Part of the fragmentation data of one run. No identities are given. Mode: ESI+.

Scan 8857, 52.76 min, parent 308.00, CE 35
mass/charge|norm. int.
129.87|0.427
207.94|0.215
257.09|0.823
265.86|0.954
269.80|0.123
290.82|1.000

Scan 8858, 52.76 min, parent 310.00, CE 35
mass/charge|norm. int.
281.32|0.220
282.84|1.000

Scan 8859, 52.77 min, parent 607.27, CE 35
mass/charge|norm. int.
606.89|1.000

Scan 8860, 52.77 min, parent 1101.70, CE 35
mass/charge|norm. int.
338.78|0.031
484.92|0.062
485.90|0.039
606.86|0.046
646.89|0.142
647.89|0.198
664.90|0.749
665.86|1.000
745.83|0.031
834.90|0.035
860.08|0.066
892.11|0.193
892.97|0.227
1043.20|0.075
1043.94|0.725
1084.15|0.618
1085.17|0.042
1102.03|0.113

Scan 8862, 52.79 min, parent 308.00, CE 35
mass/charge|norm. int.
126.97|0.291
259.74|1.000
265.72|0.550
271.72|0.721
277.73|0.863
281.89|0.210

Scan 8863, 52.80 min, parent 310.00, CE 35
mass/charge|norm. int.
168.87|0.089
268.81|0.129
279.78|0.140
282.78|0.082
291.79|1.000
306.04|0.245

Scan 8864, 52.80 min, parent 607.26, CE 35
mass/charge|norm. int.
606.90|1.000

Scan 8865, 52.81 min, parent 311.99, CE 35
mass/charge|norm. int.
153.89|0.051
194.85|0.075
265.77|0.024
270.78|0.171
292.09|0.026
293.98|1.000
294.80|0.145
303.34|0.050

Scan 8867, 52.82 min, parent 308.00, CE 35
mass/charge|norm. int.
178.78|0.547
239.74|1.000
279.79|0.768

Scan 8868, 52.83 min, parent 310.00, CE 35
mass/charge|norm. int.
195.84|0.063
211.83|0.209
265.08|0.192
281.82|0.332
291.69|1.000
292.80|0.367

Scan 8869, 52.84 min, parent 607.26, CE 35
mass/charge|norm. int.
606.87|1.000

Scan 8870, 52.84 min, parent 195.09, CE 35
mass/charge|norm. int.
194.63|1.000

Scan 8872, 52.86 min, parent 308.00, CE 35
mass/charge|norm. int.
266.72|0.038
279.72|0.125
281.90|0.092
289.79|1.000
290.87|0.753

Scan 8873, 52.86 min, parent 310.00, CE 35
mass/charge|norm. int.
251.89|0.058
267.74|0.447
278.76|0.073
289.70|0.068
291.02|0.871
291.95|1.000
292.94|0.406
297.93|0.491

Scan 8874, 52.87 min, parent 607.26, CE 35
mass/charge|norm. int.
606.87|1.000

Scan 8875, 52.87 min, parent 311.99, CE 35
mass/charge|norm. int.
154.83|0.072
176.84|0.025
251.00|0.159
251.82|0.029
253.81|0.551
269.75|0.088
270.73|0.065
275.82|0.152
282.83|0.132
293.84|1.000
294.87|0.465

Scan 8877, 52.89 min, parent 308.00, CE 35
mass/charge|norm. int.
266.75|0.760
277.75|0.390
281.81|1.000

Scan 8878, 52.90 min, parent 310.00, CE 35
mass/charge|norm. int.
251.82|0.244
268.21|1.000
281.73|0.531
283.73|0.676

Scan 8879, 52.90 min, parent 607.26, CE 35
mass/charge|norm. int.
606.88|1.000

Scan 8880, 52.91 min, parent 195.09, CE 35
mass/charge|norm. int.
194.62|1.000
195.58|0.101

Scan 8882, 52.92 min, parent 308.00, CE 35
mass/charge|norm. int.
226.83|0.135
248.88|0.121
270.85|0.048
279.81|0.581
289.76|1.000
290.80|0.952

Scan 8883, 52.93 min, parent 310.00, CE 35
mass/charge|norm. int.
237.23|0.343
250.73|0.315
267.70|0.908
281.07|1.000
288.21|0.787

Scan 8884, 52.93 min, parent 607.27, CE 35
mass/charge|norm. int.
606.89|1.000

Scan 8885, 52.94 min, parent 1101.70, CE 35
mass/charge|norm. int.
484.76|0.059
485.87|0.082
607.09|0.044
608.00|0.050
646.88|0.116
647.85|0.187
664.87|0.701
665.85|1.000
859.90|0.096
891.44|0.058
892.40|0.140
893.09|0.211
971.19|0.045
1043.18|0.083
1043.98|0.651
1084.14|0.548
1085.16|0.055
1102.09|0.082

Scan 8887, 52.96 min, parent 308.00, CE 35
mass/charge|norm. int.
234.93|0.190
247.80|0.330
265.00|0.203
267.05|0.157
272.88|0.135
280.89|0.235
283.89|0.254
290.76|1.000

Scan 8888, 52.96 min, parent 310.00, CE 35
mass/charge|norm. int.
153.87|0.163
250.82|0.201
251.82|0.183
268.95|0.134
274.77|0.085
291.92|1.000
292.89|0.329

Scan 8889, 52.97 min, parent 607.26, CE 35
mass/charge|norm. int.
606.89|1.000

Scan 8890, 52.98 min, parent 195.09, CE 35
mass/charge|norm. int.
176.81|1.000

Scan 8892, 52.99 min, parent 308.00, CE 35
mass/charge|norm. int.
171.89|0.057
207.89|0.183
264.87|0.116
265.75|0.346
272.74|0.081
290.75|1.000
298.33|0.219

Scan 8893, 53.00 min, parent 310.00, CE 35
mass/charge|norm. int.
250.11|0.111
251.74|0.245
263.91|0.172
268.25|0.659
282.89|0.338
291.73|1.000
292.98|0.201

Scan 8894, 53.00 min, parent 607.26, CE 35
mass/charge|norm. int.
606.90|1.000

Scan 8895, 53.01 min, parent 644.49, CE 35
mass/charge|norm. int.
370.99|0.015
458.80|1.000
459.76|0.156
626.71|0.890
627.78|0.151
644.87|0.129

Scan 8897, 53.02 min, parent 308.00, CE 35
mass/charge|norm. int.
265.73|0.943
272.32|1.000
279.81|0.756
281.78|0.238
298.32|0.348

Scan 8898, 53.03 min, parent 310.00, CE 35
mass/charge|norm. int.
263.81|0.105
269.27|0.040
289.35|0.450
291.83|1.000
297.32|0.061

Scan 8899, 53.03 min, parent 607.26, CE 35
mass/charge|norm. int.
606.90|1.000

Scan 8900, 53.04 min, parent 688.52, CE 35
mass/charge|norm. int.
414.73|0.016
420.80|0.011
458.82|0.014
484.71|0.011
502.77|1.000
503.88|0.191
670.69|0.916
671.79|0.142
688.92|0.114

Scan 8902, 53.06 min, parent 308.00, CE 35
mass/charge|norm. int.
248.96|0.346
266.86|0.500
271.87|1.000
290.68|0.883

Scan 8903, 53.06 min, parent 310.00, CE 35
mass/charge|norm. int.
299.81|1.000

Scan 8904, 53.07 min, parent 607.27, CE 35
mass/charge|norm. int.
606.91|1.000

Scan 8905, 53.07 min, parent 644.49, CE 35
mass/charge|norm. int.
370.82|0.014
458.81|1.000
459.89|0.134
626.01|0.054
626.71|0.851
627.71|0.105
644.85|0.135

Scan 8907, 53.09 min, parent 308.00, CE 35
mass/charge|norm. int.
247.87|0.127
261.87|0.082
271.91|0.067
290.71|1.000
299.91|0.065

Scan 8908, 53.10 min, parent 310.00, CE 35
mass/charge|norm. int.
138.82|0.836
154.96|0.530
200.80|0.390
251.74|1.000
285.34|0.785

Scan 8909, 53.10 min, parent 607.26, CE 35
mass/charge|norm. int.
606.89|1.000

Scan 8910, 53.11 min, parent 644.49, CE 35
mass/charge|norm. int.
264.71|0.015
370.96|0.023
458.87|1.000
459.87|0.103
626.72|0.852
627.86|0.091
644.87|0.128

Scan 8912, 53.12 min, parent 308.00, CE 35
mass/charge|norm. int.
265.84|0.507
266.78|0.253
269.32|0.083
271.75|0.155
279.93|0.538
280.74|0.176
286.99|0.418
289.28|1.000
289.94|0.617
290.84|0.296

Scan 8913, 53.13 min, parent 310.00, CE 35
mass/charge|norm. int.
167.91|0.305
245.87|0.193
282.96|0.612
288.86|0.584
290.74|0.355
292.99|0.817
301.19|1.000

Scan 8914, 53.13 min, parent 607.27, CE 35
mass/charge|norm. int.
606.87|1.000

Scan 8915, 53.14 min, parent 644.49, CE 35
mass/charge|norm. int.
414.67|0.020
458.76|1.000
459.91|0.129
626.16|0.108
626.78|0.897
627.75|0.127
644.81|0.120

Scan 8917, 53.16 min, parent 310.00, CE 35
mass/charge|norm. int.
234.84|0.052
238.76|0.197
244.05|0.149
291.94|1.000
300.97|0.110

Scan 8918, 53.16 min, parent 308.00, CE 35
mass/charge|norm. int.
244.23|0.083
266.77|0.246
271.88|0.077
287.13|0.257
289.83|1.000

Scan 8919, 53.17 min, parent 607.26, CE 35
mass/charge|norm. int.
606.89|1.000

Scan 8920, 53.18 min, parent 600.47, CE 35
mass/charge|norm. int.
414.77|0.766
415.81|0.093
582.66|1.000
583.81|0.149
600.87|0.131

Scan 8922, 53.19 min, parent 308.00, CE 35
mass/charge|norm. int.
197.77|0.474
247.84|0.373
249.79|0.156
279.74|0.128
289.76|1.000

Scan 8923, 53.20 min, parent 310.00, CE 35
mass/charge|norm. int.
251.85|0.325
263.98|0.332
265.86|0.225
273.99|0.225
281.86|0.193
288.92|0.188
292.99|1.000

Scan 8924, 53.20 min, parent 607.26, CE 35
mass/charge|norm. int.
606.94|1.000

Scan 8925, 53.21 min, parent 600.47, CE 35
mass/charge|norm. int.
414.85|0.964
415.91|0.096
582.16|0.116
582.80|1.000
583.82|0.119

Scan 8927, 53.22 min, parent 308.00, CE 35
mass/charge|norm. int.
237.84|0.047
263.71|0.307
271.84|0.058
279.86|0.028
280.74|0.028
285.29|0.086
287.28|0.211
289.77|1.000
290.78|0.322
302.79|0.083

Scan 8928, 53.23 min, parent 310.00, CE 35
mass/charge|norm. int.
221.96|0.087
268.92|0.109
288.71|0.267
291.80|1.000
292.80|0.669
307.74|0.024

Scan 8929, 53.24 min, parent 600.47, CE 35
mass/charge|norm. int.
414.79|0.796
415.89|0.089
581.46|0.023
582.74|1.000
583.88|0.104

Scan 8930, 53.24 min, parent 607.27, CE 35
mass/charge|norm. int.
606.94|1.000

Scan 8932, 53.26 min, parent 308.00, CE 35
mass/charge|norm. int.
151.91|0.174
266.81|1.000
272.76|0.105
287.02|0.278
290.70|0.658
292.87|0.270

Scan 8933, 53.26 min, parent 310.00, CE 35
mass/charge|norm. int.
177.81|0.060
281.80|0.231
289.16|0.204
289.85|0.139
291.81|1.000
293.79|0.142

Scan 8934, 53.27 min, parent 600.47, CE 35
mass/charge|norm. int.
414.81|0.720
415.80|0.094
582.69|1.000
583.89|0.123
600.81|0.099

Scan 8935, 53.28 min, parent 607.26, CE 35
mass/charge|norm. int.
606.93|1.000

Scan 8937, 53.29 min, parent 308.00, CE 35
mass/charge|norm. int.
124.90|0.181
233.81|0.134
247.76|0.087
248.77|0.458
266.76|0.083
289.34|1.000
290.16|0.506
290.81|0.432

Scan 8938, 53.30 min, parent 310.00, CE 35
mass/charge|norm. int.
175.85|0.616
255.77|0.141
262.94|0.546
268.76|0.111
283.90|0.479
291.90|1.000
292.79|0.666

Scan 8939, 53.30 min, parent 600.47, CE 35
mass/charge|norm. int.
414.78|0.751
415.89|0.098
582.69|1.000
583.78|0.102

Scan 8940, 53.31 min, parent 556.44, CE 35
mass/charge|norm. int.
370.78|0.506
371.80|0.054
538.68|1.000
539.82|0.082
549.71|0.033
550.60|0.268
556.76|0.145

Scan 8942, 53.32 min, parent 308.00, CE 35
mass/charge|norm. int.
249.88|0.300
266.92|0.283
272.32|0.319
284.74|0.089
288.00|0.110
289.82|0.263
290.82|1.000

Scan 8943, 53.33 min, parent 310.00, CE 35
mass/charge|norm. int.
192.92|0.055
268.77|0.031
281.78|0.313
283.90|0.352
291.74|1.000
306.79|0.055

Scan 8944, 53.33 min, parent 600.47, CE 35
mass/charge|norm. int.
414.83|0.709
415.83|0.074
582.69|1.000
583.80|0.089

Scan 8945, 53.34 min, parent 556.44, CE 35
mass/charge|norm. int.
370.81|0.511
371.89|0.043
538.71|1.000
539.89|0.081
550.62|0.220
556.81|0.107

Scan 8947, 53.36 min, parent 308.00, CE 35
mass/charge|norm. int.
266.76|0.749
287.86|1.000

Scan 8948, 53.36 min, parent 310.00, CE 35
mass/charge|norm. int.
281.70|1.000

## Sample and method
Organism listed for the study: Solanum lycopersicum
Instrument: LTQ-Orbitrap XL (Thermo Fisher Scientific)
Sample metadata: cultivar: Micro-Tom; dev stage: stage 2 fruit; tissue: fruit
Data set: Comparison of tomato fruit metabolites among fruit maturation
